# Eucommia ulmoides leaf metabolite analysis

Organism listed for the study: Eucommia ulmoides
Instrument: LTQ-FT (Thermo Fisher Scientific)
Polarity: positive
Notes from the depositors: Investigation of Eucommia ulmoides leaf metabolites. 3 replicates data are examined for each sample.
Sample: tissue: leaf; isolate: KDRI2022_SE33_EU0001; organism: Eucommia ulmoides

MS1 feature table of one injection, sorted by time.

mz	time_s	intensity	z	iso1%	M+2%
589.182	2062	3.1e4	-	-	-
971.356	2062	2.3e4	1	54	-
567.223	2062	2.2e4	-	-	-
769.288	2062	1.9e4	-	-	-
965.344	2062	1.7e4	-	-	-
1006.393	2062	1.5e4	-	-	-
311.995	2062	1.4e4	-	-	-
769.255	2064	6.3e4	1	38	-
764.299	2064	5.8e4	1	38	-
764.275	2064	5.8e4	1	39	-
308.001	2064	5.4e4	-	-	-
769.229	2064	5.3e4	1	45	-
549.212	2064	4.3e4	1	43	-
699.266	2064	3.5e4	-	-	-
413.634	2064	2.8e4	-	-	-
729.241	2064	2.5e4	1	59	-
236.184	2064	1.7e4	-	-	-
960.388	2064	1.6e4	-	-	-
382.146	2064	1.3e4	-	-	-
771.286	2069	3.4e4	-	-	-
524.307	2072	5.0e4	-	-	-
529.262	2072	3.2e4	-	-	-
551.083	2074	2.6e4	1	33	-
573.086	2075	3.9e4	-	-	-
271.188	2077	2.7e4	-	-	-
829.291	2079	1.6e4	-	-	-
311.995	2079	1.5e4	-	-	-
810.902	2081	2.1e4	-	-	-
814.368	2084	6.1e4	1	49	-
376.029	2084	4.9e4	-	-	-
461.239	2084	4.1e4	-	-	-
379.039	2084	2.7e4	-	-	-
373.223	2084	2.0e4	-	-	-
535.208	2084	1.9e4	-	-	-
971.356	2084	1.7e4	-	-	-
980.428	2084	1.3e4	-	-	-
308.001	2086	5.2e4	-	-	-
478.265	2086	5.0e4	-	-	-
483.221	2086	3.8e4	-	-	-
809.205	2086	2.6e4	-	-	-
610.276	2086	1.6e4	-	-	-
587.304	2086	1.4e4	-	-	-
595.229	2087	2.1e4	1	44	-
1014.471	2087	1.6e4	-	-	-
799.280	2089	1.7e4	-	-	-
540.613	2092	1.5e4	-	-	-
287.054	2094	2.6e4	-	-	-
554.082	2095	6.7e4	2	50	-
1143.384	2095	2.8e4	1	56	-
267.553	2096	7.8e4	2	26	-
1091.114	2096	3.3e4	1	58	-
1069.182	2096	3.3e4	1	37	-
1091.163	2096	2.6e4	1	58	-
1069.136	2096	2.5e4	1	68	-
278.546	2096	1.6e4	-	-	-
1086.208	2096	1.6e4	-	-	-
359.729	2096	1.6e4	-	-	-
1086.160	2096	1.5e4	-	-	-
268.054	2096	1.4e4	-	-	-
267.559	2098	3.5e4	2	40	-
1107.158	2098	2.5e4	-	-	-
268.051	2098	2.2e4	-	-	-
667.299	2098	1.9e4	-	-	-
311.995	2098	1.4e4	-	-	-
487.187	2099	5.8e4	-	-	-
308.001	2099	5.3e4	-	-	-
267.546	2099	4.1e4	2	25	-
267.548	2099	3.8e4	2	27	-
287.049	2099	1.6e4	-	-	-
1088.186	2099	1.5e4	1	88	-
1017.325	2099	1.3e4	-	-	-
483.221	2101	3.6e4	-	-	-
478.265	2101	3.5e4	-	-	-
380.032	2102	5.3e4	-	-	-
307.545	2102	1.6e4	-	-	-
545.185	2103	5.7e4	-	-	-
955.361	2103	3.4e4	1	61	-
1012.456	2103	2.8e4	-	-	-
272.591	2103	2.3e4	-	-	-
272.595	2103	1.5e4	-	-	-
539.540	2103	1.4e4	-	-	-
995.354	2105	3.2e4	-	-	-
272.596	2105	1.7e4	-	-	-
991.401	2105	1.4e4	-	-	-
1030.465	2108	7.4e4	1	37	-
769.269	2108	3.2e4	-	-	-
419.098	2111	1.8e4	-	-	-
565.119	2112	6.4e4	1	25	-
764.314	2112	2.7e4	-	-	-
721.224	2112	1.8e4	-	-	-
453.118	2114	6.7e4	1	28	-
457.207	2114	1.5e4	-	-	-
1028.450	2117	5.0e4	1	44	-
588.284	2117	4.1e4	1	61	-
591.336	2117	2.4e4	-	-	-
375.199	2117	2.0e4	-	-	-
470.260	2117	1.9e4	-	-	-
235.177	2119	6.8e4	-	-	-
380.033	2119	5.8e4	-	-	-
309.998	2119	4.7e4	-	-	-
667.298	2119	3.7e4	-	-	-
377.042	2119	3.4e4	-	-	-
810.401	2119	3.0e4	-	-	-
535.100	2119	2.7e4	-	-	-
271.188	2119	2.5e4	-	-	-
996.424	2119	2.5e4	1	61	-
794.325	2119	2.2e4	-	-	-
765.215	2119	1.4e4	-	-	-
1046.461	2121	7.4e4	1	47	-
308.001	2121	5.7e4	-	-	-
476.250	2121	4.2e4	-	-	-
795.347	2121	2.8e4	-	-	-
673.262	2121	2.5e4	-	-	-
799.280	2121	1.5e4	-	-	-
459.208	2123	3.8e4	-	-	-
267.549	2123	2.6e4	-	-	-
267.555	2123	2.2e4	-	-	-
481.189	2123	1.6e4	-	-	-
557.069	2123	1.6e4	-	-	-
557.083	2123	1.4e4	-	-	-
539.174	2127	1.9e4	-	-	-
775.298	2127	1.4e4	-	-	-
540.613	2128	1.9e4	-	-	-
380.032	2130	5.5e4	-	-	-
519.161	2130	4.4e4	-	-	-
525.103	2130	1.7e4	-	-	-
1055.374	2130	1.7e4	-	-	-
597.233	2132	3.9e4	1	47	-
995.330	2132	3.0e4	1	51	-
907.340	2132	1.5e4	-	-	-
506.162	2134	3.4e4	-	-	-
990.334	2134	2.7e4	-	-	-
995.288	2134	2.7e4	1	62	-
775.282	2134	2.7e4	-	-	-
417.155	2134	2.6e4	-	-	-
419.170	2134	2.4e4	-	-	-
990.374	2134	2.3e4	-	-	-
567.223	2134	1.5e4	-	-	-
524.307	2136	2.6e4	-	-	-
814.367	2136	1.9e4	-	-	-
583.218	2136	1.3e4	-	-	-
1020.410	2137	3.9e4	1	38	-
1025.364	2137	3.2e4	1	64	-
476.249	2137	2.5e4	-	-	-
675.396	2137	1.9e4	-	-	-
627.244	2137	1.8e4	-	-	-
380.032	2139	3.6e4	-	-	-
481.205	2139	2.2e4	-	-	-
465.118	2139	1.5e4	-	-	-
709.192	2141	3.3e4	-	-	-
795.346	2145	7.2e4	1	37	-
795.304	2145	1.9e4	-	-	-
311.995	2145	1.8e4	-	-	-
236.184	2145	1.8e4	-	-	-
567.244	2145	1.6e4	-	-	-
795.331	2147	2.0e4	1	55	-
425.238	2148	4.1e4	-	-	-
866.448	2148	3.0e4	-	-	-
866.480	2148	2.7e4	-	-	-
871.434	2148	2.0e4	-	-	-
442.252	2149	5.8e4	1	22	-
447.207	2149	4.5e4	-	-	-
447.215	2149	4.3e4	-	-	-
465.118	2149	3.6e4	-	-	-
871.402	2149	3.1e4	-	-	-
457.207	2149	2.1e4	-	-	-
850.473	2149	1.8e4	-	-	-
1033.512	2149	1.7e4	-	-	-
425.226	2149	1.5e4	-	-	-
851.312	2152	1.4e4	1	42	-
476.250	2154	1.4e4	-	-	-
271.188	2156	1.9e4	-	-	-
380.032	2157	7.5e4	1	17	-
466.265	2157	5.1e4	-	-	-
471.221	2157	3.4e4	-	-	-
379.039	2157	2.9e4	-	-	-
1216.483	2157	2.5e4	1	68	-
1221.440	2157	2.2e4	1	68	-
1285.320	2157	2.0e4	1	49	-
536.188	2157	2.0e4	-	-	-
311.995	2157	1.7e4	-	-	-
619.205	2157	1.7e4	2	88	-
235.183	2157	1.5e4	-	-	-
671.271	2159	2.4e4	-	-	-
379.114	2159	2.4e4	-	-	-
541.124	2159	1.8e4	-	-	-
711.264	2159	1.4e4	-	-	-
1037.317	2160	3.9e4	1	55	-
273.122	2160	2.0e4	-	-	-
960.420	2162	5.0e4	1	40	-
871.402	2162	3.1e4	-	-	-
259.581	2162	2.8e4	-	-	-
259.576	2162	2.6e4	-	-	-
871.434	2162	2.3e4	-	-	-
559.310	2162	2.1e4	-	-	-
425.226	2162	1.6e4	-	-	-
1119.727	2162	1.6e4	-	-	-
259.583	2162	1.5e4	-	-	-
425.239	2163	7.2e4	-	-	-
308.001	2163	6.5e4	-	-	-
